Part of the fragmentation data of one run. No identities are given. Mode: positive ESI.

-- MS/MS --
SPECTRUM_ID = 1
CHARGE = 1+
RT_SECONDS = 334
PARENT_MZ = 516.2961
57.071	9.6
74.097	100.0
119.086	17.4
218.052	75.8
303.331	12.2

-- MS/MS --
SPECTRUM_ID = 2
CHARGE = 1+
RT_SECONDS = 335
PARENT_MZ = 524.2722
66.954	2.5
79.991	3.1
85.005	3.0
96.004	3.0
124.938	88.5
137.075	3.1
142.948	22.3
167.979	100.0
176.993	3.3
185.990	38.2
198.975	4.9
220.190	18.4
463.221	33.9
481.227	18.0
524.272	93.6

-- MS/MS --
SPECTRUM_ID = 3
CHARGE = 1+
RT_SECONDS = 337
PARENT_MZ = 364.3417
57.071	5.7
74.097	100.0
200.820	6.0
220.951	19.1
220.977	12.2
254.784	6.2
355.069	5.3

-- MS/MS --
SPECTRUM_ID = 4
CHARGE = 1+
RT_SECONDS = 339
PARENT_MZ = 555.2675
61.919	3.7
66.052	4.1
70.904	3.8
81.939	4.2
124.937	6.0
198.974	100.0
216.985	8.5
303.344	6.7
426.153	3.8
463.219	6.9
555.262	14.6

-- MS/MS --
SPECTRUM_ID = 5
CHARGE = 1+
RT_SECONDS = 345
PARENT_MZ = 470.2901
57.071	8.1
68.018	3.6
74.097	100.0
119.086	10.9
139.857	3.7
221.254	17.3

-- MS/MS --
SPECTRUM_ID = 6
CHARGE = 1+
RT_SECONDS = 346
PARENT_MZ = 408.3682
52.008	4.1
57.071	11.6
64.054	4.8
74.097	100.0
221.246	18.0

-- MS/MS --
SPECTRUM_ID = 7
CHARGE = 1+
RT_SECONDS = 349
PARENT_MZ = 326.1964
137.009	3.2
153.003	12.7
155.019	21.3
171.014	100.0
173.018	2.2
194.030	2.3
219.086	3.7
221.102	12.8
237.097	43.0
285.172	3.0
303.180	21.0

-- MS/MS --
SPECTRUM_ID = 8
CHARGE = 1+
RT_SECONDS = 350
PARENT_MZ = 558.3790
57.071	11.3
74.097	100.0
133.101	12.1
149.096	2.1

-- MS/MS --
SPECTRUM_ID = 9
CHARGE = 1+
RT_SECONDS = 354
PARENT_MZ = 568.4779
57.071	6.0
74.097	100.0
173.913	2.3
217.951	14.1
217.978	11.5
464.206	2.0
466.371	2.0
568.470	6.8

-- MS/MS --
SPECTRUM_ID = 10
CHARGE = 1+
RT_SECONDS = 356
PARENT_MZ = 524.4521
57.071	14.5
74.097	100.0
223.054	19.3
290.288	4.8
428.230	5.4

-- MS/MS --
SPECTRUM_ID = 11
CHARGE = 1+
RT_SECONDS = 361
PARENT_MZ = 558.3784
57.071	12.8
74.097	100.0
133.101	13.7
149.096	3.0

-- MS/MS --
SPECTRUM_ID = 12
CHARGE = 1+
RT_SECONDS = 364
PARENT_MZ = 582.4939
57.071	10.2
74.097	100.0
89.906	3.9
100.974	4.2
218.006	53.3
225.766	4.5
303.314	5.4
303.347	5.0

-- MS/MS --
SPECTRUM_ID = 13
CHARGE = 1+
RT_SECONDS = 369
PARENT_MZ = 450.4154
57.071	7.1
70.930	4.5
74.097	100.0
80.948	10.0
224.909	6.0
224.931	11.0
274.934	5.4

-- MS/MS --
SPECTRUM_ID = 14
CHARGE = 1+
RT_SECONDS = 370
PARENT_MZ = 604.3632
57.071	10.5
74.097	100.0
80.948	5.6
90.977	2.7
119.086	73.1
133.065	9.9
263.128	4.3
303.321	4.6
325.680	2.2
425.240	2.7
427.922	2.4
477.093	2.5

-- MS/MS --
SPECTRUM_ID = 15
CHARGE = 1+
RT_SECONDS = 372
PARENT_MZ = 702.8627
56.000	4.2
66.004	3.4
76.069	3.7
78.016	3.0
90.977	68.6
106.067	3.2
158.964	48.1
218.243	12.9
218.270	21.7
226.951	100.0
303.324	7.0
362.925	3.5
408.471	3.7

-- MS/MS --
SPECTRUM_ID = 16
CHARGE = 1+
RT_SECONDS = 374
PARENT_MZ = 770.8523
90.977	67.7
119.082	4.3
158.964	57.6
170.061	3.5
190.038	4.1
208.901	3.7
224.921	9.8
224.944	5.2
226.951	100.0
362.927	9.9
424.834	3.6
512.428	3.5

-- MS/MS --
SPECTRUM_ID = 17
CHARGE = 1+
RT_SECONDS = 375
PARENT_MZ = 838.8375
64.037	4.4
90.977	50.4
158.964	55.0
218.051	59.3
226.951	100.0
259.084	5.8
294.939	10.7
303.320	10.2
306.064	4.8
362.927	15.6
430.914	6.7
702.298	5.0

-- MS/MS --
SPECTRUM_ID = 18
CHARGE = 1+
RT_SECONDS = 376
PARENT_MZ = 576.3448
57.070	9.9
74.097	100.0
90.977	6.4
103.100	3.8
127.013	4.9
133.100	5.6
177.178	4.2
231.183	4.4
303.337	6.0

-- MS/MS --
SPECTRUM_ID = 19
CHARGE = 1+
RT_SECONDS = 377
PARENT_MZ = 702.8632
90.977	64.5
107.977	3.9
158.964	59.3
218.948	4.1
226.951	100.0
362.926	7.3
508.676	4.1
524.980	4.1
532.551	3.9
586.124	4.9

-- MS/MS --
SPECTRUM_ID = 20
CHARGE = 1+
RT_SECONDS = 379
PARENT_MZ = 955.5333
216.922	4.7
218.061	21.4
218.088	25.6
299.696	4.2
303.341	6.7
386.403	4.2
489.261	100.0
600.794	4.6
704.489	4.8

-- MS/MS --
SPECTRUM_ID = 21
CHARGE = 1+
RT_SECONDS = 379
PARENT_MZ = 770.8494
90.977	49.9
104.107	5.4
158.964	46.4
226.951	100.0
278.017	4.4
303.321	8.1
362.927	6.1
393.465	4.9

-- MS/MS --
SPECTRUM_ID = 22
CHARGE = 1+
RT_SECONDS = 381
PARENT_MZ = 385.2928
139.061	5.5
217.950	23.9
217.977	36.0
303.327	12.5
385.292	100.0

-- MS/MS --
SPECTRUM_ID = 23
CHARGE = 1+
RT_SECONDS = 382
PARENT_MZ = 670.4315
56.055	3.0
57.070	10.3
74.097	100.0
78.040	3.3
133.102	4.4
158.896	3.3
179.800	2.9
303.323	4.8
565.609	3.4

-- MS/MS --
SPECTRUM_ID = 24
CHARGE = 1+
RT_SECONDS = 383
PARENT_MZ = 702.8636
90.977	75.4
94.927	3.1
103.078	2.9
112.101	3.3
118.955	3.1
158.964	62.1
226.951	100.0
362.921	4.3

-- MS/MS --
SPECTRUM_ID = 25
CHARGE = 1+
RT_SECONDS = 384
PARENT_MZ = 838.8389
90.977	40.8
114.130	3.6
158.964	46.5
226.952	100.0
237.262	3.9
255.919	3.9
294.937	5.3
303.322	5.1
321.888	3.9
362.924	15.7
591.012	4.2
761.484	3.8

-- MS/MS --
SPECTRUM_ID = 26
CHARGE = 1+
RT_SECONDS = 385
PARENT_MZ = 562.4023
57.071	13.9
67.014	4.6
74.097	100.0
102.915	4.6
111.080	5.3
125.953	5.8
224.925	9.7
224.946	8.2
419.976	5.7
524.488	5.9
562.398	15.9

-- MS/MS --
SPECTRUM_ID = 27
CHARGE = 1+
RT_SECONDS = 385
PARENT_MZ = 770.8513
90.977	54.0
158.964	53.9
192.823	2.8
218.115	35.2
226.951	100.0
239.778	2.8
248.992	2.9
293.959	2.9
303.320	5.8
362.926	9.3

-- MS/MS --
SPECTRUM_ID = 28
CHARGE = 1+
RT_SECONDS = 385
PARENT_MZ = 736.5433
57.071	14.1
74.097	100.0
135.002	3.9
165.856	4.3
224.924	8.2
341.347	4.1
422.027	4.4
439.202	6.7
495.264	12.4
551.324	5.3

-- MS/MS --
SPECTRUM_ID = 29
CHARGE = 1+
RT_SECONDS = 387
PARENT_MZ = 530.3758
57.071	10.2
74.097	100.0
90.977	2.3
219.818	5.7
289.098	3.2
345.162	11.4
401.168	2.1
401.224	30.3
457.289	5.2

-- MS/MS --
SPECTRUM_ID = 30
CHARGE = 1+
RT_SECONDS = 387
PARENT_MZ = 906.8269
90.977	41.7
158.964	43.0
224.926	15.5
226.951	100.0
362.926	16.3
430.913	7.2
602.046	6.6
614.330	5.8
728.422	6.3

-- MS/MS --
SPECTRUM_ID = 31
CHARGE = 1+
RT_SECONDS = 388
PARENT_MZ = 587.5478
205.203	5.2
224.921	13.2
224.944	10.6
303.340	6.8
587.546	100.0

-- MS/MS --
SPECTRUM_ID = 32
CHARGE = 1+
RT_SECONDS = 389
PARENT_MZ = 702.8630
74.097	7.2
90.977	77.5
148.855	3.9
158.964	54.2
217.983	40.6
226.926	6.1
226.951	100.0
227.830	3.4
248.248	3.4
303.334	5.4
341.773	3.5
362.923	5.1
442.305	3.5

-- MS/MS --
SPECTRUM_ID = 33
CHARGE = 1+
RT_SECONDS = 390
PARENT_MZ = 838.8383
90.977	40.6
129.993	4.2
158.964	44.6
224.922	7.7
224.944	7.8
226.951	100.0
233.211	4.3
294.939	6.5
338.829	3.7
362.924	15.6
449.006	4.2
455.001	4.1
574.797	4.2

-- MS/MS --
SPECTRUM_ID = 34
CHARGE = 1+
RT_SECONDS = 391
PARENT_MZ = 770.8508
90.977	68.1
97.128	3.5
158.964	58.0
226.951	100.0
303.314	9.8
303.350	4.3
362.925	9.1
594.053	3.8
652.684	3.8

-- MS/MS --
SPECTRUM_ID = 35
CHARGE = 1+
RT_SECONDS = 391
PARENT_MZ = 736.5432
57.071	11.0
74.097	100.0
225.777	3.8
303.332	10.4
439.201	7.1
495.265	5.6
551.325	9.4

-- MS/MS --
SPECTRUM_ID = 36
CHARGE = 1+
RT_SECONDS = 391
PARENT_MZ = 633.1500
51.055	2.9
58.901	3.8
92.998	3.3
202.227	3.3
220.258	22.5
279.883	3.6
496.221	4.0
633.149	100.0

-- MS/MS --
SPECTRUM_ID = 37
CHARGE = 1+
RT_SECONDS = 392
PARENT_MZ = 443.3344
130.964	2.5
303.325	5.0
396.046	3.1
443.334	100.0

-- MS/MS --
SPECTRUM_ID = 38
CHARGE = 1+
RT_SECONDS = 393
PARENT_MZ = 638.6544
71.918	4.7
74.097	32.6
123.982	5.0
139.955	5.1
224.920	10.0
240.729	5.0
281.295	20.9
282.280	87.8
299.306	21.9
309.326	29.3
310.310	100.0
327.337	23.0
495.879	5.3
565.562	8.0

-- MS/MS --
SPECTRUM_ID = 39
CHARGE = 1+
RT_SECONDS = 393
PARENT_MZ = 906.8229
90.977	41.9
158.964	43.1
224.930	13.5
226.951	100.0
279.856	5.0
362.925	18.3
430.913	8.5
529.083	5.0
748.543	4.8

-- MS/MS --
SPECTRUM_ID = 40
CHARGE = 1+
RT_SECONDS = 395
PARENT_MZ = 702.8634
58.069	2.4
60.987	2.3
90.977	66.6
112.875	2.1
158.964	64.8
219.138	17.4
226.951	100.0
239.861	2.1
294.936	2.9
300.361	2.5
303.328	2.8
326.026	2.4
362.925	5.8
415.374	2.8
466.497	2.6
474.133	2.4

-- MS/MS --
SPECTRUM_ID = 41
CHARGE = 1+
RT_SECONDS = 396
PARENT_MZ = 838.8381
77.881	3.5
90.977	47.6
158.964	47.9
173.845	4.0
183.815	3.4
211.132	3.5
217.865	43.2
226.927	5.6
226.951	100.0
294.938	4.5
303.326	7.5
329.935	3.7
362.924	13.4
382.168	3.6
430.913	6.8
474.297	3.8

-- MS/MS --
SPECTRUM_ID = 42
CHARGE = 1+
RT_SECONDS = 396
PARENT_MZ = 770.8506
61.047	3.0
90.977	54.6
158.964	62.4
194.104	2.8
226.926	6.0
226.951	100.0
294.936	3.3
303.328	6.9
362.924	11.7
593.941	2.8

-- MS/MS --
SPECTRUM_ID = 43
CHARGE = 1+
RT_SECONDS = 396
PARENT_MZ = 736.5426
57.071	15.2
74.097	100.0
90.977	3.1
146.136	2.9
146.149	3.1
303.327	5.8
378.187	2.9
416.259	3.5
495.261	9.9
551.327	5.8
607.391	5.5

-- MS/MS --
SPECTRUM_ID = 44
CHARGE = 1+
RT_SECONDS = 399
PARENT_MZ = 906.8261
90.977	39.4
97.873	4.7
118.921	4.8
158.963	40.7
224.918	12.9
226.951	100.0
294.785	4.7
294.939	6.0
303.338	5.0
362.926	15.3
430.912	6.7
479.778	4.9
488.170	5.4
858.544	5.0

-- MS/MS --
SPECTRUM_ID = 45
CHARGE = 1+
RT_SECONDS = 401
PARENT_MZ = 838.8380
84.967	3.5
90.977	42.5
158.964	48.5
226.951	100.0
303.339	6.5
304.894	3.8
362.927	22.0
381.862	3.7
430.914	4.8

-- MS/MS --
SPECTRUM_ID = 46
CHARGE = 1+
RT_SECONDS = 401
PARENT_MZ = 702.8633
74.097	2.1
90.977	68.4
158.964	63.8
226.951	100.0
294.939	3.1
303.318	6.8
362.924	6.2

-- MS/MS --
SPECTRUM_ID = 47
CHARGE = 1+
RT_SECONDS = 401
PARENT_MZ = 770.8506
78.076	3.1
90.977	61.3
158.964	62.0
219.110	3.5
219.136	24.9
226.951	100.0
362.925	12.3
650.241	3.4
653.925	3.3
690.038	3.4

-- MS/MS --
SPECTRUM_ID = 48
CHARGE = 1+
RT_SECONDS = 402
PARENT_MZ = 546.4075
57.071	10.7
60.045	2.8
74.097	100.0
80.948	8.2
90.977	4.8
95.086	3.0
135.117	2.0
158.963	2.4
216.923	4.3
225.124	2.5
249.067	4.5
305.130	9.6
361.193	20.3
417.254	7.2
473.317	3.3
528.477	6.2
546.404	2.7

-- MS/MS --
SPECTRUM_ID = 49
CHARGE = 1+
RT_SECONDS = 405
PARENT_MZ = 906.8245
90.977	38.0
148.813	4.4
158.964	49.0
224.924	9.2
226.951	100.0
362.926	19.5
427.971	4.7
430.911	9.2
501.380	4.8
573.700	4.0

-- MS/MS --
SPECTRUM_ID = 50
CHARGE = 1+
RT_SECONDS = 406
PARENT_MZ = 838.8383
67.071	3.6
90.977	54.8
124.896	3.3
125.903	3.9
158.964	52.9
224.920	7.6
226.951	100.0
294.936	4.1
317.825	3.4
362.927	16.2
373.246	3.2
430.911	4.1
433.768	3.6
818.857	3.6

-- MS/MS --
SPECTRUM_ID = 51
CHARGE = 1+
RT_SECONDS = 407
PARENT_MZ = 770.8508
90.977	58.4
158.964	59.5
226.951	100.0
241.015	2.7
303.339	5.4
362.927	8.6

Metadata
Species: Escherichia coli
Acquired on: Q Exactive HF
Preparation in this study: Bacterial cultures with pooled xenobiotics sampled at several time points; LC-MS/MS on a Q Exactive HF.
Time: time point 2
Method: Q Exactive HF
Dataset: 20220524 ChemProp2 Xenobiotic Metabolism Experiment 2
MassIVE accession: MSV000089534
